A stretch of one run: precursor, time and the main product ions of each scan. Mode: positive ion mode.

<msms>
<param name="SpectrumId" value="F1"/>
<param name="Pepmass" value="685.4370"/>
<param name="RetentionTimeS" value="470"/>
<Mz>685.4364 683.4270 683.3494 648.3687 647.3641 520.2557 519.2564 186.9687 104.9559</Mz>
<height>1000 6 6 5 9 11 34 14 13</height>
</msms>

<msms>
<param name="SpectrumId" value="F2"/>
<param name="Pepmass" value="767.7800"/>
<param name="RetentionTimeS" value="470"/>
<Mz>767.7799 766.1603 765.4994 765.4221 765.3087 765.1585 764.5237 754.0276 753.7700 753.5172 753.2672 753.0197 735.3015 687.4399 686.4432 685.4360 670.4464 641.4286 612.4042 608.4149 525.3413 519.2574 493.3144 474.3052 438.2793 435.2783 268.9796 102.0913</Mz>
<height>1000 461 21 20 18 637 54 20 101 161 152 63 17 38 112 255 23 26 25 23 18 37 16 17 17 30 21 36</height>
</msms>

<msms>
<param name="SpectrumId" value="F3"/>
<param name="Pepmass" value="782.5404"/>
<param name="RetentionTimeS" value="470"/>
<Mz>782.5401 780.0432 779.9208 779.7870 779.7291 779.5316 779.2913 779.0355 778.7873 778.5327 770.7315 768.5291 768.2791 768.0286 767.7751 767.5283 764.2803 754.0114 753.7729 753.5287 753.2729 753.0095 612.9100 583.8957 380.2395 268.9819 233.1511 186.9701</Mz>
<height>1000 48 76 110 49 281 428 732 450 83 51 182 315 456 534 372 63 45 78 86 59 73 59 46 44 70 42 82</height>
</msms>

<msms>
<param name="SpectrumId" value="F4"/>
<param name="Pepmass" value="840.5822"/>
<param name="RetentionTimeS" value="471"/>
<Mz>840.5820 838.0680 837.8333 837.5776 837.3286 837.0769 836.8227 826.5674 826.3220 826.0680 825.8212 825.5717 822.8248 822.5670 822.3161 811.8132 811.5685 811.3085 811.0593 796.5491 793.7964 793.5461 793.2976 782.5443 782.2898 778.7859 768.0291 753.5191</Mz>
<height>1000 134 183 531 464 513 301 142 356 383 430 132 111 162 98 113 100 167 114 95 91 92 108 92 125 102 103 93</height>
</msms>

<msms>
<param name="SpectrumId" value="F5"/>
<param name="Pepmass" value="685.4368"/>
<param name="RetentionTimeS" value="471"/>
<Mz>685.4369 647.3528 608.4197 520.2648 519.2544 268.9829 186.9713 184.8647 172.9533 104.9555</Mz>
<height>1000 7 6 14 32 14 9 8 10 6</height>
</msms>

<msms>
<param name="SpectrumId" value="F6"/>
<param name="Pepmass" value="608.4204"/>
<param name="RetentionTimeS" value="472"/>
<Mz>608.4190 605.4174 268.9813 254.9639 240.8951 235.9726 228.9661 214.9466 186.9707 184.8624 176.0387 172.9529 104.9564</Mz>
<height>1000 18 20 28 15 19 18 22 69 35 30 28 67</height>
</msms>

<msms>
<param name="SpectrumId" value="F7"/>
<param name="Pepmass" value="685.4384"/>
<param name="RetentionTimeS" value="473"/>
<Mz>685.4374 647.3686 520.2607 519.2581 186.9724 176.0412 172.9531 104.9565</Mz>
<height>1000 8 6 29 8 6 7 7</height>
</msms>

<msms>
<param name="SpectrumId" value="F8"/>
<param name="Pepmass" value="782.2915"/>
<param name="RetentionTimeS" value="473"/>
<Mz>782.2914 780.3281 780.0320 779.7869 779.7362 779.5392 779.4102 779.2881 779.1636 779.0394 778.7859 778.5322 768.7795 768.5311 768.2806 768.0339 767.7801 767.5339 753.5181 753.2739 727.1677 554.3710 454.9635 409.2594 268.9806 228.9651 186.9734 104.9569</Mz>
<height>1000 47 36 67 41 132 50 339 40 562 417 151 36 102 220 360 339 212 43 51 37 36 37 36 41 59 45 38</height>
</msms>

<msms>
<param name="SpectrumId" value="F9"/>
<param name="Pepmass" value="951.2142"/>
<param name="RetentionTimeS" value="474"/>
<Mz>799.2043 798.2060 797.2037 796.2018 691.1618 689.1617 618.1418 617.1383 616.1404 615.1409 545.1152 544.1151 543.1168 542.1194 541.1178 509.0910 508.0911 507.0903 470.0970 469.0944 468.0974 467.0981 435.0673 434.0712 433.0676 359.0475 285.0211 210.9981</Mz>
<height>30 52 74 19 21 21 46 102 117 239 37 116 415 500 1000 51 71 120 25 88 158 305 94 158 381 87 37 48</height>
</msms>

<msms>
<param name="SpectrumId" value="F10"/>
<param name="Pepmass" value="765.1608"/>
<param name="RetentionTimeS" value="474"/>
<Mz>765.1608 753.5258 753.2715 753.0181 687.4496 686.4359 685.4368 679.4709 670.9504 670.4575 642.4327 583.8903 554.8718 554.3652 525.3582 519.2568 467.3003 454.9630 447.2863 435.2805 409.2610 356.0586 355.0601 301.0450 299.0467 223.0433 104.9561 102.0914</Mz>
<height>1000 60 69 85 26 131 322 40 25 34 27 29 34 55 28 47 34 29 35 26 39 25 30 53 25 26 40 66</height>
</msms>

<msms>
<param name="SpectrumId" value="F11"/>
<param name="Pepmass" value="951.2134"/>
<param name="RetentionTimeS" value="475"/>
<Mz>799.2094 798.2065 797.2052 689.1619 618.1361 617.1393 616.1393 615.1389 545.1165 544.1160 543.1161 542.1182 541.1176 509.0926 508.0921 507.0898 470.1027 469.0952 468.0972 467.0967 436.0652 435.0686 434.0687 433.0689 360.0413 359.0461 285.0237 136.9697</Mz>
<height>28 44 40 22 41 83 128 198 42 95 368 476 1000 30 68 129 24 86 122 282 18 97 121 365 20 61 33 19</height>
</msms>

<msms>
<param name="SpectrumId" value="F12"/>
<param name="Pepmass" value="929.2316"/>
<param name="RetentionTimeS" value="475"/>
<Mz>929.2311 797.2015 796.2021 795.2122 445.1113 431.0765 430.0807 429.0803 373.0812 372.0919 371.0897 361.0133 360.0173 359.0177 358.0608 357.0573 356.0586 355.0591 341.0030 300.0474 299.0487 297.0648 285.9936 284.9958 226.0229 223.0411 167.0286 149.0168</Mz>
<height>1000 23 41 43 17 22 22 50 22 47 45 41 34 66 16 73 110 157 22 28 65 15 14 48 14 25 33 15</height>
</msms>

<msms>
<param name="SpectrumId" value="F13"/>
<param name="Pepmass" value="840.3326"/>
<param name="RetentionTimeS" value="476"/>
<Mz>840.3318 838.0749 837.8262 837.5809 837.3259 837.0787 836.8264 836.5807 826.5690 826.3246 826.0732 825.8226 825.5795 822.5755 822.3231 811.5633 811.0630 796.5470 793.2939 782.2883 782.0323 779.2845 778.7892 778.5269 768.0322 753.5205 686.4440 473.9762</Mz>
<height>1000 118 207 465 498 460 295 229 95 293 385 365 208 151 84 154 108 105 122 156 86 81 87 82 84 81 146 95</height>
</msms>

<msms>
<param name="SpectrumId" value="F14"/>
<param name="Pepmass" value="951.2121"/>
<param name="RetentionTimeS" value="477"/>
<Mz>798.2054 797.2041 689.1536 618.1362 617.1351 616.1396 615.1385 545.1161 544.1153 543.1176 542.1172 541.1166 509.0889 508.0916 507.0889 470.0956 469.0966 468.0969 467.0966 436.0680 435.0667 434.0686 433.0682 360.0467 359.0458 285.0221 210.9976 136.9693</Mz>
<height>29 25 15 34 87 110 204 34 121 359 494 1000 38 53 121 31 58 132 280 15 70 118 365 21 74 21 32 15</height>
</msms>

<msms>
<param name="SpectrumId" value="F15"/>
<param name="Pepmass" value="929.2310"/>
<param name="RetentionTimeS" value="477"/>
<Mz>929.2293 840.5757 796.2054 795.2076 447.1120 445.1150 431.0781 430.0807 429.0812 373.0851 372.0906 371.0890 361.0162 360.0171 359.0166 358.0586 357.0567 356.0602 355.0590 301.0467 300.0475 299.0505 286.9942 284.9926 281.0347 268.9839 239.0745 223.0421</Mz>
<height>1000 20 34 44 20 19 52 47 51 34 31 41 34 42 65 31 89 130 234 24 37 87 21 41 34 19 20 42</height>
</msms>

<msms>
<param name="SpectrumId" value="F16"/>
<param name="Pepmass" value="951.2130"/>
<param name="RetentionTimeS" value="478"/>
<Mz>797.2085 689.1692 618.1360 617.1352 616.1393 615.1388 545.1125 544.1153 543.1168 542.1176 541.1171 510.0898 509.0869 508.0885 507.0887 470.0959 469.0939 468.0975 467.0963 436.0653 435.0654 434.0691 433.0681 360.0466 359.0458 285.0212 210.9981 136.9689</Mz>
<height>13 15 31 82 118 221 44 116 357 480 1000 10 42 56 123 22 85 113 275 20 100 145 363 20 69 31 25 13</height>
</msms>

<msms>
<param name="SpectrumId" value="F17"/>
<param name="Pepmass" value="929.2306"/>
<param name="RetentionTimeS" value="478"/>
<Mz>929.2293 446.1144 445.1126 432.0775 431.0794 430.0813 429.0785 373.0863 372.0923 371.0894 361.0166 360.0183 359.0189 358.0561 357.0572 356.0589 355.0580 341.0032 301.0456 300.0462 299.0475 297.0689 286.9922 285.9975 284.9944 282.0339 281.0349 223.0421</Mz>
<height>1000 26 22 20 45 41 63 33 47 65 34 58 94 31 102 135 193 21 37 32 78 19 24 26 39 28 21 30</height>
</msms>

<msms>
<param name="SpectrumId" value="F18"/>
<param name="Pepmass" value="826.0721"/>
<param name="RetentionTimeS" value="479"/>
<Mz>826.0697 824.5449 823.5662 823.0637 822.8176 822.5617 822.3186 812.3146 812.0591 811.8098 811.5635 811.3063 811.0620 789.5341 783.0452 782.7916 782.5435 782.2902 782.0377 779.5247 779.2918 779.0296 778.7803 768.2880 768.0300 767.7834 767.5297 753.0184</Mz>
<height>1000 62 51 74 186 214 154 51 187 398 468 415 229 72 107 233 259 286 206 51 115 116 99 126 104 190 149 51</height>
</msms>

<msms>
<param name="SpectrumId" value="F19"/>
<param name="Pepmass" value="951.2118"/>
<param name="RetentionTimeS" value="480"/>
<Mz>690.1572 689.1564 618.1381 617.1365 616.1390 615.1380 545.1184 544.1151 543.1154 542.1180 541.1175 509.0884 508.0913 507.0895 470.0941 469.0946 468.0974 467.0957 436.0692 435.0673 434.0688 433.0683 361.0440 360.0467 359.0467 285.0222 210.9964 136.9696</Mz>
<height>14 21 30 94 110 192 35 97 334 468 1000 40 58 126 26 81 128 307 21 75 128 370 13 16 64 33 35 19</height>
</msms>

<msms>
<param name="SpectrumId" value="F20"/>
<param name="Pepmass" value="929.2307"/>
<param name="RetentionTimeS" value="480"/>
<Mz>929.2291 447.1164 446.1083 445.1145 431.0769 430.0819 429.0804 373.0847 372.0923 371.0891 361.0153 360.0168 359.0170 358.0551 357.0570 356.0598 355.0575 343.0031 341.0067 301.0455 300.0483 299.0479 285.9950 284.9940 225.0224 224.0439 223.0419 149.0150</Mz>
<height>1000 24 19 21 51 82 76 37 44 84 53 63 120 41 126 199 252 20 25 46 59 104 20 52 33 25 59 22</height>
</msms>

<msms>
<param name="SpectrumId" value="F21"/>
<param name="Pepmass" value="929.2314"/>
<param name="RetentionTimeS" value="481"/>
<Mz>929.2302 445.1131 431.0766 430.0788 429.0818 374.0806 373.0891 372.0906 371.0916 361.0174 360.0186 359.0175 358.0548 357.0566 356.0604 355.0584 341.0058 301.0451 300.0482 299.0457 297.0674 285.9937 284.9930 281.0337 239.0741 224.0426 223.0440 167.0288</Mz>
<height>1000 14 39 38 58 13 48 41 45 43 56 77 24 97 153 196 19 36 48 68 13 17 46 25 20 16 44 22</height>
</msms>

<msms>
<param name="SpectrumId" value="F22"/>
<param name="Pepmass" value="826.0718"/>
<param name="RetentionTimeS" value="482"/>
<Mz>826.0706 823.7527 823.0627 822.8199 822.5629 822.3210 812.3175 812.0622 811.8108 811.5627 811.3103 811.0616 804.3054 783.0479 782.7982 782.5418 782.2950 782.0449 779.5378 779.2851 779.0423 778.7896 768.5331 768.2819 768.0370 767.7762 767.5332 186.9725</Mz>
<height>1000 70 87 98 241 120 89 157 279 355 548 250 74 107 186 246 292 155 73 115 108 79 80 119 88 111 106 61</height>
</msms>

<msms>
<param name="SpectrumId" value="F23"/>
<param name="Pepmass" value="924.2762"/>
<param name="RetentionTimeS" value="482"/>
<Mz>446.1146 445.1122 431.0790 430.0827 429.0816 373.0812 372.0916 371.0903 361.0154 360.0187 359.0183 358.0602 357.0569 356.0599 355.0591 342.0057 341.0056 301.0479 300.0485 299.0463 297.0686 285.9948 284.9926 281.0332 266.9821 225.0230 223.0433 167.0282</Mz>
<height>39 87 86 134 277 101 90 333 61 129 371 40 221 287 1000 39 64 42 87 310 59 59 130 86 48 90 206 41</height>
</msms>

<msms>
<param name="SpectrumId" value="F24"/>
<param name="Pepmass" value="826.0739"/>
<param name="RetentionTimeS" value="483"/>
<Mz>826.0755 823.5641 823.3294 823.0637 822.8231 822.5703 822.3235 812.3216 812.0682 811.8180 811.5599 811.3128 811.0619 789.7986 783.2974 783.0439 782.7930 782.5411 782.2933 782.0421 779.2912 779.0386 778.7942 768.5292 768.2803 768.0366 767.7811 767.5285</Mz>
<height>1000 60 67 70 171 251 154 84 225 314 560 729 362 70 56 70 158 249 338 215 88 146 110 66 130 150 61 87</height>
</msms>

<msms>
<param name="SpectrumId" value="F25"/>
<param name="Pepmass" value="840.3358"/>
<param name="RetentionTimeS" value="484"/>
<Mz>840.3340 838.0767 837.8321 837.5754 837.3318 837.0797 836.8309 836.5815 826.8237 826.5772 826.3268 826.0787 825.8226 825.5681 822.8190 822.5686 811.5588 811.3085 811.0515 797.0516 796.8061 793.7921 782.7874 782.5493 782.0377 768.0339 753.5245 686.4473</Mz>
<height>1000 169 288 399 551 587 429 216 97 139 323 371 505 241 112 123 125 111 100 91 104 116 91 178 111 114 89 146</height>
</msms>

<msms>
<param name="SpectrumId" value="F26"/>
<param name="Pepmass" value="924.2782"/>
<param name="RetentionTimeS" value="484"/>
<Mz>445.1150 431.0821 430.0818 429.0826 373.0886 372.0917 371.0918 361.0144 360.0188 359.0175 358.0621 357.0558 356.0602 355.0599 342.0066 341.0076 301.0450 300.0495 299.0475 297.0635 284.9958 281.0348 266.9873 239.0757 225.0227 223.0439 167.0297 149.0153</Mz>
<height>119 108 140 320 98 176 384 58 173 358 43 271 367 1000 57 74 66 118 333 69 185 75 65 50 73 165 66 59</height>
</msms>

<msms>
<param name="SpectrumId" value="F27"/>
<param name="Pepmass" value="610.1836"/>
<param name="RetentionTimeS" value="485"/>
<Mz>608.4190 419.9884 418.9899 415.0305 400.9781 358.0570 357.0576 356.0584 355.0591 344.9647 303.0052 301.0457 300.0484 299.0473 286.9895 285.9945 284.9943 281.0357 266.9827 240.0773 239.0753 225.0231 221.0639 167.0280 149.0159 147.0372 104.9556 73.0054</Mz>
<height>97 68 286 89 122 76 254 494 1000 139 70 93 134 426 88 158 569 134 195 150 486 65 155 354 184 102 88 97</height>
</msms>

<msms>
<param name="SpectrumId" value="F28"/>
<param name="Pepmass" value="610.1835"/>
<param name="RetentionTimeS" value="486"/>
<Mz>608.4230 419.9894 418.9879 415.0286 400.9744 373.0691 357.0585 356.0601 355.0588 344.9643 303.0061 301.0464 300.0481 299.0471 286.9910 285.9963 284.9939 281.0345 266.9821 241.0727 240.0770 239.0758 225.0225 222.0634 221.0630 167.0285 149.0155 73.0051</Mz>
<height>68 111 207 132 130 92 282 413 1000 142 90 91 202 600 87 128 628 110 133 83 139 533 74 64 224 259 237 111</height>
</msms>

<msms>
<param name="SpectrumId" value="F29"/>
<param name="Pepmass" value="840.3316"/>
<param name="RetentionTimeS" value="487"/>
<Mz>840.3325 838.0718 837.8245 837.5741 837.3273 837.0765 836.8288 836.5768 826.8295 826.5745 826.3223 826.0739 825.8268 825.5712 822.8219 822.3177 811.3091 811.0601 804.5639 800.7929 796.8031 793.5482 793.3002 782.7901 782.5402 768.0309 767.7747 686.4431</Mz>
<height>1000 128 213 327 561 505 366 190 105 146 367 447 392 228 128 192 111 95 115 98 94 113 93 83 100 125 89 88</height>
</msms>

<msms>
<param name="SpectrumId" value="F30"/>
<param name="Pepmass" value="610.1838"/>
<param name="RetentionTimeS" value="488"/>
<Mz>419.9867 418.9887 415.0287 400.9770 358.0554 357.0571 356.0595 355.0589 344.9638 303.0059 301.0432 300.0485 299.0471 286.9933 285.9936 284.9943 281.0357 266.9843 241.0734 240.0760 239.0765 225.0232 222.0655 221.0632 167.0283 149.0156 147.0355 73.0040</Mz>
<height>52 144 82 92 53 168 369 1000 66 89 80 153 455 73 131 474 131 138 57 131 508 76 59 141 214 189 77 88</height>
</msms>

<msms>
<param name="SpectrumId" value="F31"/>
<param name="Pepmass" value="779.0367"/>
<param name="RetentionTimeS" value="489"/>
<Mz>779.0368 777.1304 776.9200 776.7168 776.5124 776.3170 775.2801 768.2900 768.0245 767.7754 767.5264 753.2845 750.5107 737.5043 729.4958 670.4498 612.4042 496.8260 438.2764 415.9301 409.2612 396.9126 380.2307 268.9842 186.9725 116.1085 115.0391 104.9561</Mz>
<height>1000 155 89 95 128 76 89 189 288 405 265 95 76 105 70 95 73 74 83 164 92 87 75 122 93 113 72 71</height>
</msms>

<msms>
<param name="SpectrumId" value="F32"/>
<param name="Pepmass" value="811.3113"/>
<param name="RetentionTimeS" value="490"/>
<Mz>811.3101 808.5557 808.3034 808.0495 807.8021 797.0536 796.5526 793.5446 793.3041 793.0535 778.7846 768.7804 768.5330 768.2820 768.0319 767.7784 767.5280 757.5148 753.7803 753.2759 753.0175 699.4747 641.4397 493.3192 473.9739 467.3094 409.2527 380.2400</Mz>
<height>1000 29 55 41 62 30 28 64 45 42 47 32 133 221 258 426 223 27 30 34 31 29 30 29 33 33 33 26</height>
</msms>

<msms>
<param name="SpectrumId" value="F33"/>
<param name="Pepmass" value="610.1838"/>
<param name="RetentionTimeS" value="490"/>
<Mz>419.9886 418.9878 415.0284 400.9773 357.0573 356.0594 355.0590 344.9650 303.0058 301.0446 300.0476 299.0467 286.9911 285.9936 284.9943 281.0351 266.9829 241.0734 240.0768 239.0759 225.0227 222.0653 221.0625 167.0284 149.0155 147.0361 91.0192 73.0040</Mz>
<height>77 166 100 72 240 359 1000 94 108 66 146 454 98 119 400 139 158 50 126 475 69 56 203 236 196 55 54 100</height>
</msms>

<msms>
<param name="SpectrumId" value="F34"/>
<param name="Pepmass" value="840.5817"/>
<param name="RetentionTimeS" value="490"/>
<Mz>840.5816 838.0805 837.8232 837.5802 837.3266 837.0807 836.8283 826.8254 826.5687 826.3213 826.0731 825.8207 825.5751 822.8171 822.3199 822.0627 811.5627 811.2999 793.5493 793.2937 782.7875 782.2897 778.7883 768.0278 767.7829 767.5231 687.4396 686.4390</Mz>
<height>1000 171 195 435 583 562 426 77 257 324 409 426 262 90 141 79 83 80 84 82 89 146 84 98 79 98 122 82</height>
</msms>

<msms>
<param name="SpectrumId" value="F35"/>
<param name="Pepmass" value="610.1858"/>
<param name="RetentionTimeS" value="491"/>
<Mz>420.9888 419.9905 418.9885 415.0293 401.9771 400.9785 357.0579 356.0600 355.0591 344.9665 303.0080 301.0424 300.0488 299.0476 286.9950 285.9971 284.9948 281.0348 266.9827 241.0756 240.0773 239.0758 225.0226 221.0639 167.0292 149.0150 147.0358 73.0051</Mz>
<height>76 62 159 103 44 96 216 389 1000 82 61 54 159 504 60 121 494 126 141 53 142 518 48 185 201 215 56 107</height>
</msms>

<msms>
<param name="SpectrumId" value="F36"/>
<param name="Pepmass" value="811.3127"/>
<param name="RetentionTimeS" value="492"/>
<Mz>811.3130 808.0639 807.8065 807.5563 797.0511 796.8063 793.8015 793.5497 793.2998 793.0490 789.5433 782.5402 768.7800 768.5311 768.2848 768.0323 767.7814 767.5312 753.5198 753.2725 699.4776 551.3695 493.6599 493.3243 473.9804 435.2754 415.9301 409.2608</Mz>
<height>1000 52 31 26 27 26 42 39 46 41 25 29 62 115 148 273 326 185 33 33 30 26 25 28 27 30 26 32</height>
</msms>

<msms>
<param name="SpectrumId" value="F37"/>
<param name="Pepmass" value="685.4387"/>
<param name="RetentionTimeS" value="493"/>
<Mz>685.4384</Mz>
<height>1000</height>
</msms>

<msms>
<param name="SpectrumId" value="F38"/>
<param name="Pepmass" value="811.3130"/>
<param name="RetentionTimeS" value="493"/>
<Mz>811.3124 808.7458 808.3070 808.0585 807.8097 807.5566 797.0458 796.8072 793.5521 793.2961 786.5367 768.7927 768.5311 768.2780 768.0305 767.7816 767.5287 758.0251 753.2664 753.0261 670.4611 641.4350 612.9140 583.3903 551.3677 532.3563 474.3033 435.2801</Mz>
<height>1000 27 43 50 47 35 38 28 59 48 27 51 85 182 244 337 172 29 51 24 23 30 28 29 23 26 23 25</height>
</msms>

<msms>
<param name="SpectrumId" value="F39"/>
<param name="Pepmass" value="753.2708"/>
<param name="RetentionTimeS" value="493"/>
<Mz>753.2698 750.5130 750.3174 750.1823 750.1096 735.3018 703.4515 699.4669 688.4510 687.4421 686.4404 685.4388 670.9581 641.4471 612.9130 525.8513 525.3425 519.2567 512.9977 496.3272 474.3082 454.9657 429.7791 409.2596 268.9850 254.9624 186.9694 88.0728</Mz>
<height>381 28 21 31 24 13 14 13 15 166 630 1000 26 14 16 23 13 40 14 18 12 12 13 22 24 14 17 164</height>
</msms>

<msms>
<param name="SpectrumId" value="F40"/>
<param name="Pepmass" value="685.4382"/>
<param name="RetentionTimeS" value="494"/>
<Mz>685.4371</Mz>
<height>1000</height>
</msms>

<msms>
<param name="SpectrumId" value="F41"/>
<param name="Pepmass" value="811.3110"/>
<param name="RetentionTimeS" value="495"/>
<Mz>811.3119 808.5760 808.3143 808.0548 807.8034 807.5458 797.0538 796.7933 793.5474 787.0357 779.2806 778.7844 768.5372 768.2840 768.0298 767.7788 767.5272 753.2720 670.4557 583.3946 554.8702 554.3642 525.3431 493.6562 493.3223 473.9704 409.2574 380.2325</Mz>
<height>1000 29 45 44 53 26 30 27 32 27 27 26 121 161 260 277 171 25 29 28 28 24 28 26 38 27 38 27</height>
</msms>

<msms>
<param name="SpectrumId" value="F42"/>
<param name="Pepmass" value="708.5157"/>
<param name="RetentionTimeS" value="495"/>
<Mz>705.4721 665.4673 664.4582 663.4545 609.4044 608.3943 607.3887 553.3314 552.3283 551.3267 497.2764 496.2673 495.2600 440.2070 439.1978 383.1253 363.1729 214.9489 186.9708 104.9568</Mz>
<height>33 56 337 545 82 379 833 85 467 1000 59 351 871 72 219 48 33 39 94 89</height>
</msms>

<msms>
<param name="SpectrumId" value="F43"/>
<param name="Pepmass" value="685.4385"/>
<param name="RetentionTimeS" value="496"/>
<Mz>685.4382</Mz>
<height>1000</height>
</msms>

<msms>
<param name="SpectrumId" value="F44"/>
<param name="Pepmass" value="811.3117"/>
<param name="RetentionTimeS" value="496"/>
<Mz>811.3111 808.5574 808.3162 808.0595 807.8136 793.8027 793.5493 793.2972 793.0519 782.2859 768.7806 768.5294 768.2818 768.0320 767.7796 767.5269 753.0180 685.4366 670.9623 670.4518 612.9120 612.4100 583.3895 554.3707 512.6696 493.6588 493.3200 409.2628</Mz>
<height>1000 37 33 81 50 31 49 32 30 30 56 69 156 267 271 167 28 31 27 31 25 30 27 26 27 32 33 33</height>
</msms>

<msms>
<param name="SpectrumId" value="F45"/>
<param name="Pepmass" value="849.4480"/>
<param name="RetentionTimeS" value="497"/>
<Mz>847.8375 847.5884 826.5743 826.3283 826.0768 825.8239 825.5793 812.3112 812.0696 811.8148 811.5651 811.3124 811.0606 804.2947 782.5462 782.3015 768.0203 767.7812 767.5313 704.4473 703.4411 688.4409 687.4460 686.4413 685.4371 186.9698 104.9561</Mz>
<height>47 20 16 19 20 38 17 12 36 52 76 96 47 24 12 14 23 16 15 17 14 15 107 457 1000 32 41</height>
</msms>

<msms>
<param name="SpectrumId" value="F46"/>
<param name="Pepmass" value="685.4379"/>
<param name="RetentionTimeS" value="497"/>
<Mz>685.4374</Mz>
<height>1000</height>
</msms>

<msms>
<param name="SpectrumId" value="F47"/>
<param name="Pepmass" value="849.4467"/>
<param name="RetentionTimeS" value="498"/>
<Mz>847.8320 847.5834 830.0693 829.8143 826.8268 826.5684 826.3173 826.0695 825.8178 825.5728 815.5870 812.3149 812.0646 811.8104 811.5629 811.3104 811.0618 804.8088 804.3076 782.2959 768.0347 767.7824 688.4569 687.4438 686.4407 685.4378 186.9702 104.9574</Mz>
<height>37 22 17 14 14 21 24 46 28 23 12 17 38 43 84 75 60 15 16 15 18 21 14 109 458 1000 32 40</height>
</msms>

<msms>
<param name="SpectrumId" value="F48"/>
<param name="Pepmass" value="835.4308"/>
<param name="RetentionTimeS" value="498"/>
<Mz>833.8253 833.5754 815.5723 815.3253 812.3110 812.0574 811.8166 811.5624 811.3121 811.0610 796.8042 793.2923 793.0408 789.7958 782.2935 782.0377 768.2769 768.0313 767.7820 688.4493 687.4455 686.4409 685.4368 355.0618 254.9664 176.0395 175.0108 173.0515</Mz>
<height>12 12 18 16 20 22 45 83 81 44 14 19 17 17 11 14 18 30 34 20 108 472 1000 13 12 22 13 26</height>
</msms>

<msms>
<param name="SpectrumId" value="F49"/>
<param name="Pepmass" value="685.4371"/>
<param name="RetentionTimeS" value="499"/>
<Mz>685.4366</Mz>
<height>1000</height>
</msms>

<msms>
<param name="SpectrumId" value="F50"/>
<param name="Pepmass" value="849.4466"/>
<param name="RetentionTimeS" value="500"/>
<Mz>847.8367 847.5842 830.0706 826.8211 826.5734 826.3246 826.0737 825.8213 825.5659 812.3115 812.0614 811.8147 811.5616 811.3099 811.0602 782.5425 768.0328 767.7849 688.4503 687.4444 686.4401 685.4365 186.9706 104.9560</Mz>
<height>47 25 21 11 12 30 43 15 18 12 22 36 64 75 43 10 13 11 15 118 472 1000 35 24</height>
</msms>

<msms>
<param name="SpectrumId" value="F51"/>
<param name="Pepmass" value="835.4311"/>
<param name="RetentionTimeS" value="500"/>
<Mz>816.0679 815.3088 812.3137 812.0688 811.8152 811.5589 811.3108 811.0586 796.7986 796.5569 793.5462 793.2960 793.0443 768.2725 768.0343 767.7750 704.4459 703.4419 688.4485 687.4440 686.4405 685.4362 355.0574 176.0396 175.0077 173.0502 172.9538 104.9564</Mz>
<height>12 13 12 18 52 85 62 36 15 11 18 18 10 10 12 16 14 13 17 103 457 1000 11 19 26 15 12 16</height>
</msms>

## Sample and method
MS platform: impact HD
Run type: blank
Title: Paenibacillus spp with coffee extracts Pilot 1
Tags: Paenibacillus, Coffee
